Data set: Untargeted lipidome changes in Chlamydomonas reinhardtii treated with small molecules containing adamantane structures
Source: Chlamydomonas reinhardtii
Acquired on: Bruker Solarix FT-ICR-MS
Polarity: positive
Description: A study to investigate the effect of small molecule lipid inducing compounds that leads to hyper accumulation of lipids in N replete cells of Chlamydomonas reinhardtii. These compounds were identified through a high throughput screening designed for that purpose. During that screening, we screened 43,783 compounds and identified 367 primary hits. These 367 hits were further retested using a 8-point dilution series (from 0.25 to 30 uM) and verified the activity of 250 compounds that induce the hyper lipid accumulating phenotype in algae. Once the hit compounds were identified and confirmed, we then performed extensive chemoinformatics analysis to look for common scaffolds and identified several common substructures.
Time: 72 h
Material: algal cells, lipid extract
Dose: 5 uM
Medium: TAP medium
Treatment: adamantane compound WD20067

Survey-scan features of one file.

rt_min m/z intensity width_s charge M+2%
27.04 1587.182 2.4e6 21 - -
27.04 736.793 2.3e6 5 - -
27.04 1497.060 2.1e6 4 - -
27.05 1932.214 5.3e6 43 - -
27.05 760.745 4.5e6 5 - -
27.05 734.801 4.1e6 13 - -
27.05 421.353 3.3e6 11 - -
27.05 1559.157 2.4e6 9 1 -
27.06 868.639 1.1e7 17 1 -
27.06 735.718 1.0e7 29 - -
27.06 756.537 9.1e6 15 - -
27.06 776.565 6.4e6 30 1 -
27.06 244.852 4.8e6 7 - -
27.06 244.845 3.6e6 15 - -
27.06 735.841 3.1e6 29 - -
27.06 1923.913 2.9e6 27 - -
27.06 735.896 2.2e6 24 3 -
27.07 842.584 7.4e6 7 1 -
27.07 792.444 7.3e6 18 1 14
27.07 894.648 5.3e6 23 - -
27.07 735.173 2.8e6 3 - -
27.08 245.528 3.1e6 30 - -
27.08 253.538 2.8e6 29 - -
27.08 816.669 2.4e6 17 1 -
27.08 756.391 2.3e6 50 - -
27.09 842.496 7.3e6 11 1 -
27.09 929.582 5.6e6 47 - -
27.09 253.531 4.6e6 30 - -
27.09 761.684 2.9e6 9 - -
27.09 760.168 2.1e6 6 - -
27.09 421.326 2.0e6 13 2 -
27.09 734.970 2.0e6 44 - -
27.10 760.355 7.7e6 13 1 -
27.10 183.893 6.2e6 8 - -
27.10 734.312 5.8e6 11 - -
27.10 842.743 5.3e6 10 1 -
27.10 735.262 5.0e6 7 - -
27.10 895.651 3.4e6 21 - -
27.10 735.872 2.8e6 3 - -
27.10 736.247 2.6e6 6 - -
